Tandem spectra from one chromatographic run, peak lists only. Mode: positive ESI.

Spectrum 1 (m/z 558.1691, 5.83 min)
strong (>30%): 517.1420
medium (5-30%): 256.9644 298.9748 316.9852 334.9963 535.1513 558.1649
weak (<5%): 63.8958 68.0454 106.0837 201.1638 205.1846 219.0169 235.9102 280.9637 329.9809 339.9988 437.1828 457.1206

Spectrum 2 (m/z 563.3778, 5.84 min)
strong (>30%): 177.0885 207.0991 223.1304 253.1407
medium (5-30%): 193.1201 283.1513 329.1927 501.2495
weak (<5%): 105.9294 214.0449 251.1235 265.7628 369.2247 522.1563 544.0450

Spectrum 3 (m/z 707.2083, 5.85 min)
strong (>30%): 355.1424 373.1535 397.1536 415.1635 441.1442
medium (5-30%): 173.0128 244.9977 261.0283 397.1032 415.1088
weak (<5%): 81.0706 201.0070 263.0053 323.0292 326.2157 348.3708 635.7164 674.0201

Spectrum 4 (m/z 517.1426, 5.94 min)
strong (>30%): 517.1423
medium (5-30%): 163.0391 298.9751 316.9853 334.9956 437.1838
weak (<5%): 78.9241 102.9325 128.9333 129.9954 158.9963 163.0610 256.9633 274.9754 310.0625 435.1036 455.1947 499.1306

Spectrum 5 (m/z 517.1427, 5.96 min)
strong (>30%): 517.1423
medium (5-30%): 163.0389 316.9855 334.9944 437.1837
weak (<5%): 60.0024 123.1099 158.9966 166.0944 177.0077 182.9963 192.1782 201.0070 219.0177 237.0289 256.9630 274.9750 280.9645 298.9745 319.0812 335.1509 435.0933 455.1953

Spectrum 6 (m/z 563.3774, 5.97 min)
strong (>30%): 177.0884 207.0991 223.1302 253.1403
medium (5-30%): 193.1203 197.2488 283.1514 329.1929 334.3659 334.4007 517.1409 522.1501
weak (<5%): 68.0772 108.0706 131.1077

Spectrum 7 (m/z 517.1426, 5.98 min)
strong (>30%): 517.1420
medium (5-30%): 163.0391 298.9742 316.9855 435.1010 437.1828
weak (<5%): 96.8709 138.1789 158.9959 186.9188 256.9645 274.9744 330.8855 334.9963 455.1958

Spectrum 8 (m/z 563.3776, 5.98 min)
strong (>30%): 177.0885 207.0990 223.1302 253.1404
medium (5-30%): 193.1195 283.1512 329.1937 369.2235 522.1550
weak (<5%): 113.1026 153.9523 243.1515 334.4154 335.7488 530.6960

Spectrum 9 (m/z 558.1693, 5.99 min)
strong (>30%): 517.1420
medium (5-30%): 298.9745 316.9849 437.1848 535.1525
weak (<5%): 219.0176 256.9643 274.9750 280.9646 334.9958 335.1537 558.1672

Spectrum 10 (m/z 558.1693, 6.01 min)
strong (>30%): 517.1420
medium (5-30%): 298.9747 316.9851 437.1850 535.1523
weak (<5%): 219.0183 455.1956 558.1684

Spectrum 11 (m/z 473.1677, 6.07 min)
strong (>30%): 217.1589
medium (5-30%): 95.0861 147.0806 161.0963 175.1119 409.1685
weak (<5%): 189.1639

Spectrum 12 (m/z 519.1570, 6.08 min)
strong (>30%): 271.1306 519.1586
medium (5-30%): 140.9682 141.1818 167.0552 217.1599 218.1621 289.0532 299.0613 316.9849 334.9958 415.0346 501.1477

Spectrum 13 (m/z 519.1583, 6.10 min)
strong (>30%): 519.1569
medium (5-30%): 217.1595 218.1621 298.9745 299.0616 316.9860 334.9945 410.1679 501.1491
weak (<5%): 116.8825 274.9734 375.1624 439.0559 490.0485 502.9229

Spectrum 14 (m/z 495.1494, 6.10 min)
strong (>30%): 214.9986 239.1409 431.1505
medium (5-30%): 343.1343 344.1421 358.1580 495.1476
weak (<5%): 216.1510 235.1694 253.1810 257.1520 311.1620 312.1692

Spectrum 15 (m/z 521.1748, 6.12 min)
strong (>30%): 435.1683 453.1802 521.1798
medium (5-30%): 316.9830 477.1856 495.1958
weak (<5%): 58.8978 115.9753 202.7802 219.0206 237.0299 334.9957 470.3033

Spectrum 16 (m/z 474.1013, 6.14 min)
strong (>30%): 282.9585 300.9691 318.9797 387.0422
medium (5-30%): 217.1588 218.1622 289.0748 305.0698 307.0855 323.0802 323.9852 336.9902 341.9957 369.0316 405.0529 410.0583
weak (<5%): 237.0068 254.0100 264.9474 271.0637 325.0974 341.0909 351.0212 360.0063 392.0471

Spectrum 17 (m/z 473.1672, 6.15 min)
strong (>30%): 217.1588
medium (5-30%): 147.0806 161.0965 409.1683
weak (<5%): 95.0859 175.0063 175.1120 189.1640

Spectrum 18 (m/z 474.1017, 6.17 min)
strong (>30%): 282.9584 300.9690 318.9796 387.0421
medium (5-30%): 289.0747 305.0698 307.0852 323.0801 323.9853 336.9900 341.9957 369.0315 405.0528 410.0581
weak (<5%): 218.1623 254.0098 264.9478 271.0639 325.0961 330.9796 341.0901 351.0190 360.0067 392.0482

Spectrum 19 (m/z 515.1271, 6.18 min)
strong (>30%): 300.9689 318.9795 387.0421 410.0580
medium (5-30%): 282.9584 289.0750 323.0815 323.9845 336.9898 341.9953 369.0313 392.0471 405.0528 433.0739 515.1266
weak (<5%): 264.9500 305.0717 307.0845 330.1016 341.0903 351.0185 360.0065 428.0699

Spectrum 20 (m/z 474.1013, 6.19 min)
strong (>30%): 282.9584 300.9690 318.9796 387.0421
medium (5-30%): 289.0746 305.0697 307.0855 323.0802 323.9845 336.9901 341.9956 369.0313 405.0530 410.0583
weak (<5%): 254.0097 264.9477 271.0644 325.0958 341.0901 351.0215 360.0058 392.0494

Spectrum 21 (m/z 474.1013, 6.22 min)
strong (>30%): 282.9585 300.9691 318.9796 387.0422
medium (5-30%): 289.0746 305.0699 307.0853 323.0804 323.9853 325.0957 336.9902 341.9957 369.0314 405.0525 410.0583
weak (<5%): 69.0706 237.0066 254.0103 264.9474 271.0641 341.0908 351.0215 360.0067 392.0469

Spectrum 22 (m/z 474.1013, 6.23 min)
strong (>30%): 282.9586 300.9691 318.9796 387.0421
medium (5-30%): 289.0747 305.0698 307.0853 323.0802 336.9901 341.9955 369.0311 405.0531 410.0585
weak (<5%): 237.0066 254.0097 264.9472 271.0635 323.9851 325.0961 341.0910 351.0211 360.0063 392.0469

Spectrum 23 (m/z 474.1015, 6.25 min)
strong (>30%): 282.9586 300.9692 318.9797 387.0423
medium (5-30%): 289.0750 305.0698 323.0804 323.9859 336.9902 341.9955 369.0312 405.0529 410.0585
weak (<5%): 254.0091 264.9481 271.0642 307.0852 325.0963 341.0907 351.0210 360.0062 392.0479

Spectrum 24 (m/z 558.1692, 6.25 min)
strong (>30%): 517.1420 535.1531
medium (5-30%): 298.9743 316.9841 377.1638 455.1955 558.1668
weak (<5%): 82.0212 95.8899 219.1750 292.9348 323.7278 330.6963 409.1180 541.3582

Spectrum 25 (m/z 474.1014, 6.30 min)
strong (>30%): 282.9586 300.9692 318.9797 387.0422
medium (5-30%): 289.0751 305.0700 307.0849 323.0807 323.9857 336.9903 341.9952 369.0311 405.0529 410.0582
weak (<5%): 142.9387 254.0097 264.9471 271.0638 325.0956 341.0924 351.0216 360.0065 392.0492 433.0861

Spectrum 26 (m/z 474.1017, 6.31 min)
strong (>30%): 282.9586 300.9692 318.9798 387.0424
medium (5-30%): 289.0749 305.0699 307.0854 323.0803 323.9851 325.0960 336.9902 341.9959 369.0321 405.0531 410.0580
weak (<5%): 254.0104 264.9470 271.0638 341.0910 360.0070 392.0473 433.0851

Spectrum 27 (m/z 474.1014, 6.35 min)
strong (>30%): 282.9586 300.9691 318.9797 387.0421
medium (5-30%): 289.0754 305.0698 307.0854 323.0803 323.9851 336.9906 341.9958 369.0319 405.0522 410.0588
weak (<5%): 237.0067 254.0094 264.9485 271.0644 325.0962 341.0909 351.0234 360.0077 392.0491

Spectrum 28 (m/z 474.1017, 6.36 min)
strong (>30%): 282.9586 300.9691 318.9797 387.0422
medium (5-30%): 289.0751 305.0701 307.0853 323.0806 336.9900 341.9958 369.0314 405.0531 410.0583
weak (<5%): 254.0098 264.9471 271.0643 323.9858 325.0962 341.0905 351.0225 360.0061 392.0486

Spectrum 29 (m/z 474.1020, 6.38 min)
strong (>30%): 282.9586 300.9691 318.9798 387.0421
medium (5-30%): 289.0744 305.0702 307.0843 323.0804 323.9851 336.9902 341.9959 369.0321 405.0534 410.0579
weak (<5%): 69.0706 254.0099 264.9488 271.0641 325.0959 341.0909 360.0059 387.1498 392.0481 405.1625

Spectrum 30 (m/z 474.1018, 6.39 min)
strong (>30%): 282.9584 300.9691 318.9796 387.0421
medium (5-30%): 289.0747 305.0699 307.0852 323.0804 323.9855 336.9898 341.9951 369.0307 405.0528 410.0584
weak (<5%): 264.9490 271.0648 325.0975 333.2421 341.0901 360.0073 392.0482 405.1631

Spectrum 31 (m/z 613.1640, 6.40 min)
strong (>30%): 316.9847 397.0115 415.0222
medium (5-30%): 280.9641 298.9747 317.0549 334.9961 335.0666 367.3439 438.0373 537.5018 577.1958
weak (<5%): 252.9203 333.0030

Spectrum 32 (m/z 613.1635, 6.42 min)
strong (>30%): 298.9747 316.9856 397.0116 415.0218
medium (5-30%): 244.9115 270.9800 280.9632 317.0527 334.9965 335.0651 362.0798 379.0014 391.0030 438.0389 613.1649
weak (<5%): 80.9805 97.0156 109.0641 128.9503 168.0572

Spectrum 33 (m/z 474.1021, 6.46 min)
strong (>30%): 282.9585 300.9692 318.9798 387.0424
medium (5-30%): 289.0753 305.0704 307.0859 323.0807 323.9863 336.9901 341.9954 369.0329 405.0521 410.0585
weak (<5%): 254.0096 264.9501 271.0643 325.0952 341.0912 351.0203 360.0074 392.0477 405.1623

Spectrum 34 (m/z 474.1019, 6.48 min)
strong (>30%): 282.9581 300.9692 318.9798 387.0422
medium (5-30%): 289.0752 305.0702 307.0865 323.0806 323.9840 336.9912 341.9956 369.0333 405.0507 410.0580
weak (<5%): 254.0108 255.0175 264.9488 271.0635 325.0956 341.0914 351.0230 360.0050 392.0472 405.1616

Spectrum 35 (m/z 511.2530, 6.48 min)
strong (>30%): 511.2516
medium (5-30%): 289.0533 467.2606 493.2393
weak (<5%): 69.0276 105.8598 159.8788 248.8186 317.0522 337.0344

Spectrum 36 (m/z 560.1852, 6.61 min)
strong (>30%): 316.9857 334.9954 519.1581 537.1680
medium (5-30%): 177.0074 256.9644 274.9749 298.9745 560.1866
weak (<5%): 64.9157 68.9477 226.0586 340.0009 449.3871

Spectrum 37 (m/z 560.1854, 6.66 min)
strong (>30%): 519.1569 537.1685
medium (5-30%): 316.9865 334.9957 457.2090 560.1826
weak (<5%): 55.9179

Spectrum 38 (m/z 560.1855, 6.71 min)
strong (>30%): 519.1569 537.1678
medium (5-30%): 276.7550 316.9850 457.2134 550.6375 560.1865
weak (<5%): 54.9812 59.0759 88.1209 165.8862 184.1568 298.9753 389.8312

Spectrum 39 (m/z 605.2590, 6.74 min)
strong (>30%): 289.0529 605.2558
medium (5-30%): 98.0039 245.0620 255.0277 275.8022 345.1245 454.1851 505.2035 561.2643

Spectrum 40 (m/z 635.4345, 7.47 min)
strong (>30%): 177.0885 179.1042 193.1200 207.0991 223.1304 253.1409
medium (5-30%): 131.1068 163.0728 209.1145 239.1255 255.1556 269.1717 285.1671
weak (<5%): 59.0500 251.1255 269.1378 293.1720 297.1674 325.1981 339.2132 355.2082 369.2240 433.0942

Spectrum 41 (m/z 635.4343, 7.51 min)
strong (>30%): 177.0886 179.1042 193.1199 207.0992 223.1305 253.1410
medium (5-30%): 131.1071 163.0729 209.1149 239.1255
weak (<5%): 59.0500 251.1254 255.1566 267.1571 269.1374 269.1714 285.1676 293.1728 297.1672 325.1989 339.2143 369.2248

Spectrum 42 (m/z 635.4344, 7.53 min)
strong (>30%): 177.0885 193.1200 207.0992 223.1304 253.1410
medium (5-30%): 131.1068 163.0729 179.1041 209.1148 239.1253
weak (<5%): 59.0500 251.1255 255.1564 269.1364 269.1712 285.1665 293.1729 297.1682 325.1978 339.2139 369.2255

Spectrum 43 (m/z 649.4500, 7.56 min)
strong (>30%): 177.0886 193.1200 207.0992 223.1305 253.1410
medium (5-30%): 131.1071 269.1727 299.1837 369.2238
weak (<5%): 59.0500 251.1245 283.1525 297.1669 339.2136

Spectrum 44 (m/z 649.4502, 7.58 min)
strong (>30%): 177.0885 193.1200 207.0991 223.1304 253.1409
medium (5-30%): 269.1721 299.1833 369.2255
weak (<5%): 59.0500 131.1069 251.1255 283.1510 297.1685

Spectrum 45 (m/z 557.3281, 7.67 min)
strong (>30%): 347.1806 509.3065
medium (5-30%): 177.0885 193.1201 261.1071 409.2157 433.2542
weak (<5%): 163.0730 281.1732 337.2332 379.2066 495.2925

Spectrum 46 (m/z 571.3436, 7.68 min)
strong (>30%): 423.2330 509.3065
medium (5-30%): 60.0452 553.5015
weak (<5%): 262.2539 280.2637 281.2664 535.4942

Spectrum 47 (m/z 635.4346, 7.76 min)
strong (>30%): 177.0885 179.1041 193.1198 207.0991 223.1304 253.1409
medium (5-30%): 131.1069 163.0728 209.1150 239.1252 255.1578
weak (<5%): 59.0499 251.1255 267.1571 269.1726 293.1714 297.1671 325.1969 339.2137 355.2095 369.2261

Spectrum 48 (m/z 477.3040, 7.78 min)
strong (>30%): 177.0886 207.0992 283.1517
medium (5-30%): 253.1409 329.1934
weak (<5%): 223.1304

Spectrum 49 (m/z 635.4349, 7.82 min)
strong (>30%): 177.0885 207.0984 223.1303
medium (5-30%): 73.0810 82.8668 119.9186 163.0729 179.1044 193.1201 209.1157 239.1259 253.1407 254.1622 285.1682 295.1880 456.3690 553.2403

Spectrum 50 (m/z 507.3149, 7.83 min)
strong (>30%): 177.0885 207.0991 253.1408 283.1516
medium (5-30%): 223.1304 301.1622 329.1933
weak (<5%): 57.0707 67.0550 71.0863 81.0706 83.0862 93.0705 95.0860 109.1015 131.1068 149.1328 193.1195

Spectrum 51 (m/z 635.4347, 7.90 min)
strong (>30%): 177.0886 179.1043 193.1199 207.0992 223.1304 253.1409
medium (5-30%): 59.0500 131.1065 163.0728 209.1149 239.1253 251.1249 255.1571
weak (<5%): 253.1153 267.1578 269.1357 269.1725 285.1676 293.1724 307.1886 325.1977 339.2144 369.2263

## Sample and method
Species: Petasites hybridus
Mass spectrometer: Orbitrap Fusion
Sample: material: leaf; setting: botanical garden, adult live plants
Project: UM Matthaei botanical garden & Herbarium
